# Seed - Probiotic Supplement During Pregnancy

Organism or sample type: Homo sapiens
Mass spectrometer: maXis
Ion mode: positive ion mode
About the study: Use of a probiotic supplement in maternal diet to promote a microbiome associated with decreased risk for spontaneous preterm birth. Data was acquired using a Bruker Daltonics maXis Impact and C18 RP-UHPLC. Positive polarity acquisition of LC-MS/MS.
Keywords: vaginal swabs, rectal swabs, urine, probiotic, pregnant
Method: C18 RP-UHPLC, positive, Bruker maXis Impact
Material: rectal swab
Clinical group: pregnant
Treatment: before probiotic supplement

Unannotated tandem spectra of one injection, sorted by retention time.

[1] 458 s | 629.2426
629.2399, 100 / 627.4382, 4 / 508.2068, 4
507.2047, 8 / 410.1314, 8 / 409.1271, 31
317.1493, 2 / 262.1119, 5 / 261.1106, 34
163.0735, 3

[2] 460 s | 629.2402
629.2412, 100 / 627.4178, 3 / 627.3708, 2
626.0081, 3 / 554.2875, 2 / 513.2536, 2
508.2090, 6 / 507.2031, 18 / 411.1338, 2
410.1311, 4 / 409.1288, 30 / 385.1631, 2
287.0816, 3 / 262.1164, 4 / 261.1093, 35
189.0134, 3 / 172.0506, 2 / 133.0870, 4

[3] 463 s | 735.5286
735.5255, 100 / 733.5131, 6 / 733.4489, 2
732.4896, 3

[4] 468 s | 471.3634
471.3676, 100 / 469.3556, 1 / 454.3427, 11
453.3385, 28 / 435.3252, 3 / 426.3525, 2
425.3467, 9 / 408.3369, 1 / 384.3321, 6
383.3355, 7 / 367.2994, 2 / 259.2101, 1
135.1142, 2 / 125.0919, 1

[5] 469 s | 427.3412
427.3425, 100 / 425.3575, 3 / 409.3150, 3
225.0746, 10 / 197.0817, 8 / 179.0690, 9
169.0842, 2 / 153.0900, 3 / 151.0758, 20
149.1306, 3 / 137.1324, 3 / 125.0963, 12

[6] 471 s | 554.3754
554.3758, 100 / 552.3790, 2 / 551.3870, 4
518.3312, 2 / 517.3293, 6 / 133.0860, 2

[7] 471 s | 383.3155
383.3144, 100 / 381.3326, 45 / 365.3023, 10
363.3178, 5 / 145.0989, 5 / 145.0436, 5
129.0458, 9 / 127.0311, 7 / 111.0367, 15

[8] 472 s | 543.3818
541.3774, 100 / 447.2986, 58 / 389.2533, 36
337.1067, 42 / 331.2113, 65

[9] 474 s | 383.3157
383.3149, 100 / 381.3311, 44 / 364.3224, 5
363.3183, 8 / 129.0482, 13 / 127.0320, 6
112.0383, 6 / 111.0390, 8

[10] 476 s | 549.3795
549.3808, 100 / 547.3621, 6 / 546.4046, 9
509.3195, 2 / 337.1072, 4

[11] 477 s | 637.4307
637.4333, 100 / 635.9093, 4 / 635.4695, 6
635.4088, 10 / 634.4650, 41 / 519.2602, 6

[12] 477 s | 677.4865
677.4842, 100 / 675.4709, 5 / 675.4075, 3
674.4598, 2 / 366.1430, 2 / 365.1371, 9
337.1043, 2 / 157.1000, 1

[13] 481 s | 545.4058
545.4054, 100 / 543.3846, 2 / 543.3333, 2
269.1337, 2 / 115.0750, 2 / 109.0992, 1
80.9478, 1

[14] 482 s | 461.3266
461.3249, 100 / 458.3562, 17 / 422.3508, 6
223.1378, 5 / 137.1316, 5 / 123.1161, 6
109.1017, 6

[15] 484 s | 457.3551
457.3532, 100 / 439.3653, 2 / 422.3618, 2
421.3450, 2 / 161.1324, 3 / 137.1319, 2
121.1007, 2 / 109.1057, 2 / 109.0642, 2

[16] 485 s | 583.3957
583.3961, 100 / 581.3972, 4 / 558.0133, 3
521.2893, 2 / 105.0330, 2 / 80.9488, 3

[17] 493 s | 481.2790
481.2795, 100 / 479.3226, 5 / 425.2200, 11

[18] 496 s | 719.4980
719.4973, 100 / 717.5197, 15 / 717.4558, 10
716.5125, 7 / 337.1014, 5

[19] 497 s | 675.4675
675.4670, 100 / 673.4861, 7 / 673.4398, 5
672.9390, 7 / 672.4449, 16 / 365.1338, 9
337.1049, 5

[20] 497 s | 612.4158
612.4165, 100 / 610.3438, 21 / 609.9072, 2
609.3408, 28 / 317.1674, 3 / 285.2729, 2
284.2681, 2 / 283.2646, 12

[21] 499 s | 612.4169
612.4150, 100 / 610.3459, 14 / 609.9141, 2
609.4152, 2 / 609.3431, 26 / 317.1707, 3
315.0949, 3 / 283.2639, 3 / 269.1343, 2
241.1568, 1

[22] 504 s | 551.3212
551.3216, 100 / 549.4207, 1 / 549.3061, 3
519.3065, 2 / 496.2527, 1 / 495.2615, 6
493.2384, 1 / 478.2533, 4 / 477.2470, 12
477.1728, 1 / 452.2658, 1 / 451.2675, 8
450.2515, 3 / 449.2527, 10 / 421.1898, 1
395.2021, 1 / 393.1869, 1 / 295.2740, 1

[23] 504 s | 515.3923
515.3940, 100 / 513.3557, 12 / 495.3481, 6
478.3419, 5 / 477.3350, 10 / 476.3345, 3
475.3095, 3 / 283.2663, 3 / 194.9427, 5
82.9429, 3

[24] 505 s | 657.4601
657.4567, 100 / 655.4355, 2 / 654.3681, 1
613.3015, 1 / 375.2036, 1

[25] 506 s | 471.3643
471.3672, 100 / 425.3429, 10 / 217.1936, 4
194.9414, 5 / 175.1437, 3 / 161.1318, 5
137.1334, 4 / 123.1193, 6 / 121.0983, 4

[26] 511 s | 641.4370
641.4376, 100 / 639.4415, 2 / 639.3099, 2
305.1540, 2 / 228.1382, 2 / 211.0931, 2
171.0991, 3 / 125.0950, 4 / 81.0702, 2

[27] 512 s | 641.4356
641.4363, 100 / 639.4606, 1 / 639.4047, 2
638.4589, 1 / 305.1528, 1 / 227.1300, 1

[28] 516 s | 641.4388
641.4373, 100 / 639.4419, 1 / 639.3110, 1
638.5054, 1 / 638.4280, 1

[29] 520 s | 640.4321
640.4284, 100 / 638.5223, 5 / 531.4000, 3
305.1577, 4

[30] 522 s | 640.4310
640.4284, 100 / 638.5063, 4 / 637.4253, 5
637.3622, 4 / 311.2951, 4 / 213.1163, 4

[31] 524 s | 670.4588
670.4581, 100 / 667.4653, 3 / 667.4175, 4
525.3677, 2

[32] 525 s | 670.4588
670.4579, 100 / 668.4232, 1 / 667.4826, 1
667.4266, 2 / 667.0887, 1

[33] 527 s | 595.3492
595.3484, 100 / 593.4154, 1 / 592.4302, 1
592.3859, 1 / 540.2896, 4 / 539.2860, 12
521.2833, 1 / 493.2791, 1 / 466.2060, 1
465.2105, 4 / 409.1397, 1

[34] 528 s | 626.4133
626.4139, 22 / 624.0356, 24 / 623.0339, 100
622.0321, 3 / 542.0092, 4 / 541.0104, 11
540.0115, 3 / 478.9979, 4 / 477.9916, 2
456.9925, 2

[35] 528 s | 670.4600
670.4591, 100 / 668.5109, 1 / 667.4872, 1
667.4102, 1 / 667.0869, 1 / 617.3234, 1
487.1647, 1 / 407.2055, 5

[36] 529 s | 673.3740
673.3723, 11 / 671.4634, 36 / 670.9604, 80
670.4587, 100 / 669.9472, 3 / 408.2122, 2
407.2040, 6

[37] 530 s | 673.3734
673.3732, 19 / 671.4632, 34 / 670.9595, 72
670.4584, 100 / 669.9454, 6 / 617.3163, 2
408.2086, 3 / 407.2026, 10

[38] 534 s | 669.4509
669.4509, 100 / 667.5244, 8 / 667.4618, 6
667.4106, 3 / 667.0879, 6 / 666.5010, 6
666.4537, 3 / 197.0067, 5

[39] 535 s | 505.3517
505.3498, 100 / 503.3382, 6 / 184.8894, 6

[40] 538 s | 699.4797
699.4791, 100 / 697.4765, 1 / 696.4767, 1
612.4151, 1 / 554.8631, 1 / 529.3918, 1
525.8503, 1 / 496.3414, 1 / 467.8111, 1
467.3185, 1 / 447.3034, 1 / 439.3004, 1
438.2889, 1 / 409.7699, 1 / 409.2685, 2
401.2264, 1 / 389.2560, 1 / 175.1316, 1

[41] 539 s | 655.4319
655.4360, 100 / 653.4619, 6 / 652.4094, 5
632.4410, 5 / 620.4126, 3 / 338.1085, 7
337.1046, 7 / 125.0955, 4

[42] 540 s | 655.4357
655.4342, 100 / 653.4679, 4 / 632.9331, 5
632.4340, 12 / 487.3736, 3 / 338.1068, 10
337.1063, 9 / 227.1267, 3

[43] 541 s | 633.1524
633.1509, 100 / 631.4628, 1 / 631.4232, 1
372.0973, 1 / 360.0254, 1 / 357.0670, 2
356.0729, 2 / 355.0719, 1 / 343.0192, 1
299.0629, 1 / 287.0103, 1 / 286.0049, 1
285.0137, 2 / 283.0539, 1 / 268.9930, 1
225.0574, 2 / 223.0621, 3 / 207.0267, 1

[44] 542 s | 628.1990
625.0368, 15 / 429.0929, 20 / 372.0979, 17
371.0990, 26 / 359.0269, 31 / 357.0674, 20
356.0705, 43 / 355.0719, 100 / 300.0632, 11
299.0610, 37 / 286.0089, 11 / 285.0130, 33
281.0504, 31 / 266.9984, 26 / 225.0404, 35
223.0630, 68 / 149.0453, 14 / 73.0462, 12

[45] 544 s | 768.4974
768.4973, 100 / 766.5722, 4 / 765.5176, 6
337.1058, 7 / 184.0645, 4

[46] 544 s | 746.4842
746.4807, 100 / 725.8369, 5 / 184.0722, 6
133.0828, 5

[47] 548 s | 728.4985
728.4985, 100 / 726.8329, 3 / 726.5020, 4
726.4620, 2 / 726.1688, 11 / 725.9560, 4
725.8319, 15 / 725.4875, 25 / 724.9726, 17
724.4679, 2

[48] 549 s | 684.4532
684.4545, 100 / 681.9497, 7 / 681.4437, 15
680.9439, 20 / 661.9552, 3 / 661.4582, 5
115.0731, 5

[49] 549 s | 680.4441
680.4425, 100 / 678.4619, 10 / 677.4661, 19
661.9601, 9 / 365.1363, 34 / 337.1036, 19
87.0428, 6

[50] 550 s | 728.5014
728.4996, 100 / 726.8478, 1 / 726.5648, 1
726.5089, 1 / 726.1707, 4 / 725.9609, 1
725.8339, 4 / 725.4949, 9 / 725.4341, 1
724.9678, 3 / 706.8206, 1 / 242.8446, 1

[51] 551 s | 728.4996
728.5014, 100 / 726.4949, 2 / 726.1672, 3
725.8290, 4 / 725.4971, 4 / 725.4199, 1
724.9700, 1

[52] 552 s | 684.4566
684.4568, 100 / 681.9457, 6 / 681.5290, 5
681.4505, 11 / 680.9415, 10 / 661.4541, 8
337.1077, 6

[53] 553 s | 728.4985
728.5001, 100 / 726.8395, 1 / 726.5054, 1
726.1694, 3 / 725.8307, 2 / 725.5004, 4
337.1051, 5

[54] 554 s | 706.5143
703.5310, 31 / 703.4593, 44 / 651.3373, 65
577.2638, 46 / 506.2761, 18 / 365.1363, 22
337.1063, 18 / 184.0715, 29 / 175.1318, 100
157.1217, 35 / 137.1053, 22 / 117.0898, 66
115.0761, 53 / 108.0849, 53 / 101.0944, 32
87.0445, 40

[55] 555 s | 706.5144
704.5281, 17 / 651.3317, 32 / 365.1317, 47
337.1101, 18 / 233.1733, 27 / 175.1330, 39
158.1237, 22 / 157.1192, 24 / 137.1064, 18
117.0900, 100 / 115.0738, 59 / 108.0810, 19

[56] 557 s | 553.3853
553.3829, 100 / 551.6350, 24 / 550.6315, 32
298.3502, 3 / 184.8891, 3

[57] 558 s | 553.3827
553.3822, 100 / 551.6327, 19 / 550.6304, 38
298.3416, 2 / 143.0751, 2

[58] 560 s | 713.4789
713.4760, 100 / 711.5213, 4 / 691.4772, 3
690.9663, 4 / 690.4845, 7 / 661.9602, 4
583.3988, 3 / 563.3775, 5 / 467.3095, 5
429.2819, 3 / 409.2583, 4 / 389.2495, 8
387.2382, 4 / 175.1315, 9 / 115.0747, 7
106.9648, 3 / 99.0802, 3

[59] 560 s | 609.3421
609.3425, 100 / 607.4636, 4 / 607.3239, 34

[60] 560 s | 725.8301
725.8313, 100 / 723.4949, 5 / 723.3941, 47
668.3326, 5 / 667.3290, 9 / 593.3240, 3
537.1852, 4 / 226.9535, 4

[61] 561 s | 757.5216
757.5205, 100 / 755.5414, 2 / 337.1042, 2

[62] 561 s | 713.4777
713.4756, 100 / 711.1674, 2 / 690.9763, 3
690.4714, 6 / 525.3607, 3 / 505.3340, 2
447.2940, 4 / 429.2835, 2 / 389.2517, 2
233.1739, 3 / 175.1324, 2 / 137.1055, 2
117.0888, 3 / 115.0718, 3 / 99.0775, 3

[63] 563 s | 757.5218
757.5204, 100 / 755.5416, 1 / 117.0926, 1

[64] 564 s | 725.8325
726.1675, 61 / 725.8335, 100 / 725.4977, 84
725.3997, 2 / 725.1512, 5 / 724.8323, 7
724.5196, 3

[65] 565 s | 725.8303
725.8324, 100 / 723.4899, 2 / 722.4854, 3

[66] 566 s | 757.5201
757.5208, 100 / 757.4001, 1 / 757.3340, 1
757.0138, 8 / 756.5133, 9

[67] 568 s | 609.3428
609.3414, 100 / 607.3242, 41

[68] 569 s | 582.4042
582.4051, 100 / 580.4139, 1 / 80.9468, 1

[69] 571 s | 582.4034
582.4035, 100 / 115.9627, 1

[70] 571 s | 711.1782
711.1687, 20 / 709.1702, 99 / 708.1706, 100
708.0663, 3 / 707.1736, 4 / 621.4246, 3
564.3831, 3 / 563.3749, 3 / 505.3340, 4
447.2903, 5 / 389.2498, 3 / 313.2020, 2
117.0897, 6 / 115.0766, 5 / 108.0840, 6
99.0774, 3 / 87.0428, 3 / 80.9477, 3

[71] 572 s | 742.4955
742.4971, 100 / 740.5717, 3 / 740.5349, 2
739.5765, 2 / 725.8350, 3 / 725.5063, 2
720.5010, 3 / 719.9858, 3 / 719.4945, 5
387.2363, 2

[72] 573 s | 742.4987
742.4952, 100 / 739.5647, 2 / 725.4945, 4
720.5117, 2 / 719.4822, 4

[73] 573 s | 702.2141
430.0870, 11 / 400.7317, 16 / 371.0976, 22
359.0282, 40 / 357.0725, 18 / 356.0697, 44
355.0678, 100 / 341.0194, 29 / 337.0978, 12
300.0603, 19 / 299.0581, 26 / 285.0086, 16
281.0510, 32 / 268.0042, 19 / 223.0640, 27
175.1315, 19 / 117.0876, 17 / 99.0802, 11

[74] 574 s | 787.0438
787.0437, 100 / 785.5337, 3 / 785.1999, 1
784.8638, 1 / 784.5385, 3 / 784.2125, 3
783.8694, 6 / 783.5335, 3 / 783.1868, 1
447.2934, 1 / 284.8093, 1 / 184.0748, 1
117.0880, 1
